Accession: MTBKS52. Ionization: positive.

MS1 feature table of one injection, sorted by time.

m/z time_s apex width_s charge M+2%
275.185 639 2.3e1 4 - -
595.237 639 2.3e1 4 - -
570.209 639 1.4e1 5 - -
521.251 639 3.7e1 4 - -
139.988 639 3.0e1 4 - -
243.210 640 3.1e1 9 - -
633.234 640 2.6e1 7 - -
839.405 640 1.4e1 4 - -
705.289 640 6.0e1 4 - -
709.376 640 1.8e1 3 - -
733.246 641 3.7e1 6 - -
715.292 641 2.4e1 8 - -
516.296 641 2.1e1 8 - -
143.961 642 2.2e1 4 - -
696.350 642 5.1e1 5 - -
673.262 642 2.9e1 9 - -
677.330 643 4.6e1 4 - -
1375.589 643 2.5e1 3 - -
365.624 643 1.6e1 7 - -
1153.563 643 1.5e1 4 - -
705.784 643 4.3e1 19 2 -
677.314 643 3.3e1 4 - -
286.612 643 1.5e1 5 - -
702.301 644 4.9e1 5 - -
516.284 644 1.5e1 5 - -
293.198 644 3.6e1 4 - -
275.190 644 2.2e1 3 - -
569.192 644 1.9e1 6 - -
593.214 644 1.7e1 5 - -
1043.439 644 1.5e1 4 - -
569.207 645 2.6e1 4 - -
369.125 645 1.3e1 3 - -
143.966 645 2.5e1 7 - -
478.267 645 2.0e1 5 - -
295.218 645 1.3e1 5 - -
452.224 647 2.2e1 4 - -
111.990 647 1.9e1 7 - -
839.428 648 2.1e1 6 - -
141.965 648 3.9e1 4 - -
577.234 649 4.2e1 4 - -
278.215 650 4.0e1 3 - -
128.955 650 3.2e1 11 - -
492.243 651 3.1e1 8 - -
130.974 651 2.9e1 4 - -
540.282 651 2.4e1 6 - -
115.973 651 2.0e1 6 - -
493.245 651 1.7e1 7 - -
775.360 652 1.5e1 7 - -
1047.473 652 1.4e1 3 - -
182.978 652 1.9e1 3 - -
1046.453 653 2.0e1 6 - -
186.958 654 3.3e1 5 - -
158.003 654 2.3e1 3 - -
130.010 654 1.4e1 13 - -
139.989 655 3.2e1 4 - -
346.224 655 2.9e1 3 - -
141.005 655 1.7e1 5 - -
337.164 655 6.5e1 7 - -
112.520 658 1.8e1 8 - -
128.954 658 2.7e1 7 - -
101.073 658 1.7e1 3 - -
115.970 658 1.6e1 9 - -
141.965 659 4.4e1 8 - -
259.203 659 1.4e1 3 - -
100.514 660 2.7e1 40 - -
139.991 660 3.2e1 10 - -
143.962 660 2.2e1 8 - -
331.116 660 1.3e1 4 - -
186.955 661 3.0e1 4 - -
578.245 661 2.1e1 5 - -
333.122 661 1.5e1 4 - -
279.211 662 1.6e1 8 - -
184.984 663 2.5e1 12 - -
113.968 663 4.3e1 15 - -
271.201 663 2.2e1 3 - -
111.525 663 2.1e1 36 - -
128.951 663 1.7e1 5 - -
112.524 663 1.4e1 8 - -
360.231 664 5.5e1 4 - -
315.182 664 5.0e1 11 - -
337.259 664 3.2e1 2 - -
494.290 665 1.6e1 5 - -
480.256 665 1.4e1 5 - -
346.228 666 4.3e1 7 - -
651.316 666 4.3e1 12 - -
291.182 666 2.3e1 5 - -
601.215 667 2.2e1 5 - -
316.193 667 1.5e1 4 - -
840.422 667 1.3e1 6 - -
577.242 667 6.4e1 17 - -
184.985 668 2.5e1 6 - -
505.225 668 2.0e1 3 - -
579.239 668 7.3e1 3 - -
335.241 668 2.3e1 4 - -
487.212 668 1.6e1 4 - -
315.186 669 4.0e1 6 - -
580.250 669 2.9e1 9 - -
487.221 669 1.8e1 7 - -
101.076 669 1.4e1 12 - -
291.188 670 2.8e1 6 - -
111.985 670 1.3e1 6 - -
143.963 670 2.7e1 4 - -
633.169 670 2.2e1 3 - -
130.011 671 1.6e1 11 - -
277.207 672 7.2e1 2 - -
337.259 673 4.7e1 7 - -
839.426 673 2.2e1 6 - -
113.970 673 4.1e1 6 - -
158.004 673 2.6e1 16 - -
139.990 674 3.3e1 4 - -
110.023 675 2.9e1 36 - -
128.954 675 2.7e1 9 - -
263.228 675 2.7e1 6 - -
1014.461 675 1.7e1 4 - -
1352.936 675 1.4e1 3 - -
840.420 675 1.4e1 4 - -
184.985 676 2.1e1 4 - -
528.195 676 1.4e1 4 - -
505.230 677 3.5e1 5 - -
113.018 677 1.5e1 7 - -
111.524 677 2.7e1 20 - -
542.285 678 3.0e1 6 - -
143.966 678 2.4e1 3 - -
354.251 678 3.1e1 3 - -
336.246 678 2.1e1 4 - -
1014.472 679 1.4e1 3 - -
632.156 679 2.8e1 4 - -
128.956 679 2.6e1 12 - -
532.179 679 1.4e1 2 - -
113.968 680 3.5e1 15 - -
619.212 680 1.5e1 2 - -
562.233 680 1.3e1 5 - -
460.257 681 5.4e1 2 - -
580.255 681 4.7e1 4 - -
500.245 681 3.7e1 10 - -
601.229 681 3.0e1 6 - -
143.963 681 1.9e1 6 - -
130.971 681 1.7e1 8 - -
140.996 681 1.6e1 6 - -
634.139 681 1.5e1 4 - -
489.229 681 1.8e1 4 - -
511.228 682 1.7e1 5 - -
596.260 682 2.7e1 6 - -
534.175 682 1.7e1 4 - -
452.212 683 5.8e1 8 - -
334.233 683 2.7e1 4 - -
637.151 683 2.4e1 7 - -
288.618 683 2.2e1 3 - -
287.624 683 2.2e1 3 - -
696.356 683 2.0e1 3 - -
128.950 683 1.9e1 6 - -
527.209 684 5.2e1 12 - -
412.189 684 4.8e1 6 - -
355.269 684 2.8e1 6 - -
241.872 684 1.3e1 6 - -
635.160 684 5.7e1 11 - -
184.984 684 2.5e1 11 - -
453.219 684 2.2e1 10 - -
561.218 685 4.6e1 4 - -
482.288 685 3.5e1 4 - -
139.994 685 2.9e1 11 - -
697.385 685 1.6e1 2 - -
633.162 685 5.0e1 12 - -
561.241 685 4.7e1 9 1 -
412.182 685 2.8e1 4 - -
139.991 686 2.9e1 6 - -
840.405 686 1.4e1 4 - -
506.212 687 1.4e1 3 - -
632.156 688 3.3e1 5 - -
1041.490 688 1.4e1 3 - -
1045.434 688 1.3e1 4 - -
498.278 688 2.7e1 5 - -
143.964 688 2.5e1 5 - -
561.352 688 2.4e1 6 - -
569.198 689 3.9e1 9 - -
696.365 689 2.7e1 5 - -
544.769 689 1.6e1 3 - -
263.231 689 3.8e1 8 - -
547.317 689 3.4e1 10 - -
100.513 689 2.7e1 20 - -
110.019 689 2.0e1 6 - -
115.968 689 1.8e1 14 - -
558.126 689 1.7e1 9 - -
546.755 689 1.6e1 5 - -
539.256 690 4.7e1 7 - -
983.472 690 2.9e1 4 - -
259.199 690 2.6e1 9 - -
601.224 690 2.2e1 5 - -
999.524 690 1.8e1 4 - -
701.319 690 6.5e1 8 - -
141.967 690 4.3e1 10 - -
355.263 690 3.9e1 5 - -
596.261 690 1.7e1 6 - -
526.735 690 1.4e1 5 - -
453.227 690 1.3e1 4 - -
1056.534 691 5.6e1 5 - -
113.971 691 3.1e1 12 - -
597.262 691 2.6e1 3 - -
564.173 691 1.3e1 3 - -
101.079 691 1.3e1 5 - -
488.222 691 5.8e1 15 - -
511.215 691 3.8e1 6 - -
553.243 691 2.8e1 10 - -
561.138 691 1.6e1 2 - -
112.521 691 1.4e1 9 - -
955.494 692 4.4e1 8 - -
534.181 692 2.2e1 4 - -
410.172 692 2.0e1 5 - -
460.253 692 6.4e1 10 1 -
983.457 692 4.2e1 3 1 -
597.274 692 2.8e1 8 - -
581.247 692 2.8e1 4 - -
158.006 692 2.4e1 3 - -
128.957 692 1.8e1 5 - -
632.146 692 1.8e1 5 - -
635.149 693 3.0e1 5 - -
1053.529 693 2.7e1 8 - -
620.232 693 1.8e1 6 - -
578.205 693 1.5e1 5 - -
997.547 694 4.8e1 9 1 -
993.519 694 4.3e1 5 - -
1053.510 694 3.2e1 3 - -
544.745 694 1.8e1 5 - -
502.275 694 1.8e1 4 - -
527.215 694 6.1e1 8 - -
336.248 694 4.1e1 9 - -
412.181 694 3.8e1 6 - -
548.255 694 2.2e1 7 - -
985.457 694 1.6e1 6 - -
992.533 695 6.0e1 7 - -
619.211 695 3.8e1 3 1 -
392.166 695 2.5e1 6 - -
288.623 695 2.5e1 3 2 -
577.174 695 1.8e1 7 - -
1046.443 695 1.5e1 6 - -
982.461 695 5.0e1 11 - -
469.097 695 1.4e1 5 - -
506.232 696 2.5e1 3 - -
1048.470 696 1.6e1 6 - -
505.225 696 4.2e1 6 - -
637.149 696 2.3e1 4 - -
489.224 697 2.8e1 2 - -
1040.576 697 2.2e1 4 - -
574.224 697 2.0e1 4 - -
539.267 697 6.8e1 4 - -
533.312 697 4.4e1 8 - -
619.221 697 3.9e1 5 - -
287.622 697 3.7e1 6 - -
601.229 697 3.3e1 8 - -
452.217 698 7.1e1 6 1 -
412.186 698 4.9e1 8 - -
336.245 698 3.7e1 5 - -
571.209 698 3.0e1 10 - -
309.195 698 2.3e1 5 - -
539.258 698 5.5e1 7 - -
553.233 698 4.2e1 7 - -
545.751 698 2.9e1 9 - -
840.418 698 1.5e1 5 - -
568.203 699 3.6e1 7 - -
568.190 699 5.5e1 7 - -
511.223 699 4.8e1 11 - -
524.267 699 1.9e1 2 - -
158.000 699 1.8e1 4 - -
560.343 700 7.0e1 5 - -
100.515 700 3.4e1 9 - -
637.168 700 1.9e1 2 - -
128.955 700 1.7e1 4 - -
405.247 700 2.4e1 7 - -
309.017 700 1.9e1 4 - -
286.115 700 1.8e1 5 - -
635.153 701 5.7e1 8 - -
543.730 701 2.3e1 5 - -
269.166 701 1.7e1 4 - -
610.201 701 1.6e1 4 - -
596.284 701 2.6e1 5 - -
355.259 701 2.3e1 7 - -
1149.429 701 1.6e1 4 - -
534.304 701 1.6e1 4 - -
141.988 701 1.5e1 6 - -
405.240 702 1.9e1 4 - -
569.199 702 3.8e1 4 - -
243.204 702 3.7e1 7 - -
633.157 702 3.6e1 4 - -
544.246 702 3.4e1 4 - -
598.271 702 2.1e1 7 - -
113.020 702 1.5e1 8 - -
489.225 703 5.1e1 7 - -
507.237 703 3.0e1 3 - -
406.153 703 1.8e1 4 - -
554.219 703 1.4e1 3 - -
115.970 704 2.3e1 19 - -
110.022 704 2.9e1 24 - -
101.076 704 1.7e1 6 - -
490.237 705 1.3e1 5 - -
619.243 706 2.2e1 6 - -
184.981 706 2.8e1 14 - -
338.265 706 2.1e1 4 - -
141.962 707 3.7e1 6 - -
523.256 707 6.2e1 9 - -
158.962 707 5.3e1 35 - -
597.259 707 5.1e1 7 - -
507.245 707 3.3e1 6 - -
130.970 707 1.8e1 9 - -
128.952 707 1.7e1 7 - -
113.969 708 3.7e1 41 - -
1102.725 709 1.8e1 5 - -
1102.463 710 1.9e1 4 - -
478.271 710 1.8e1 4 - -
529.224 711 2.1e1 6 - -
494.293 711 1.6e1 5 - -
520.301 711 2.4e1 7 - -
471.220 712 3.2e1 6 - -
184.984 713 3.3e1 6 - -
545.351 713 3.3e1 10 - -
158.001 713 2.3e1 6 - -
415.195 713 1.9e1 6 - -
128.959 714 1.9e1 4 - -
101.075 714 1.3e1 5 - -
529.215 714 2.6e1 5 - -
490.240 715 2.3e1 3 - -
128.955 715 1.8e1 6 - -
112.525 715 1.6e1 6 - -
115.971 716 2.2e1 4 - -
141.958 716 3.2e1 5 - -
241.876 717 1.6e1 4 - -
529.228 717 3.3e1 4 1 -
113.021 717 1.9e1 7 - -
110.022 718 3.6e1 33 - -
140.998 718 2.0e1 7 - -
401.269 718 1.7e1 4 - -
130.011 718 1.5e1 19 - -
839.434 718 2.4e1 4 - -
434.203 719 1.6e1 6 - -
141.980 719 2.8e1 6 - -
677.327 719 2.4e1 4 - -
113.017 719 1.5e1 12 - -
597.261 720 4.2e1 6 - -
472.198 720 1.7e1 4 - -
143.963 720 2.3e1 9 - -
619.246 720 2.3e1 4 - -
545.343 721 3.2e1 7 - -
261.217 721 2.0e1 5 - -
158.003 721 2.8e1 18 - -
455.265 722 7.2e1 4 1 -
433.217 722 5.3e1 7 - -
337.251 722 1.9e1 4 - -
839.437 724 2.4e1 3 - -
598.275 724 1.7e1 5 - -
115.970 724 2.1e1 9 - -
184.987 725 3.7e1 9 - -
545.350 725 3.5e1 7 - -
143.963 725 3.2e1 4 - -
112.521 725 1.8e1 13 - -
445.291 726 2.1e1 5 - -
440.329 726 1.7e1 6 - -
415.211 726 4.2e1 5 - -
184.983 726 2.6e1 6 - -
331.269 727 2.3e1 4 - -
139.994 727 4.2e1 4 - -
100.513 727 3.9e1 43 - -
518.292 727 2.5e1 7 - -
380.315 728 1.9e1 3 - -
840.443 728 1.7e1 11 - -
113.021 729 1.9e1 13 - -
261.214 729 1.9e1 6 - -
476.256 729 1.9e1 5 - -
128.958 729 1.5e1 3 - -
262.136 731 1.8e1 7 - -
839.430 731 2.6e1 3 - -
336.251 731 1.9e1 4 - -
436.258 732 4.3e1 8 - -
139.991 732 4.2e1 5 - -
595.205 732 1.8e1 5 - -
140.997 732 2.7e1 4 - -
117.965 732 1.6e1 5 - -
598.238 733 3.5e1 3 - -
561.245 733 1.4e1 6 - -
128.953 733 1.9e1 5 - -
141.966 734 4.8e1 5 - -
518.284 734 4.7e1 6 - -
296.135 734 1.4e1 4 - -
480.270 734 3.0e1 4 - -
101.075 734 1.3e1 4 - -
241.883 735 1.7e1 5 - -
598.253 736 3.5e1 4 - -
112.520 736 1.5e1 6 - -
597.264 736 5.7e1 15 - -
840.454 737 1.3e1 6 - -
139.989 737 4.3e1 6 - -
295.214 737 1.5e1 4 - -
335.244 738 6.7e1 16 - -
580.248 738 4.2e1 3 - -
703.344 738 2.1e1 6 - -
140.991 739 2.6e1 4 - -
337.264 739 2.4e1 4 1 -
115.968 739 2.3e1 16 - -
138.977 739 1.4e1 9 - -
433.216 739 6.8e1 6 - -
140.998 739 2.3e1 4 - -
112.522 740 2.3e1 7 - -
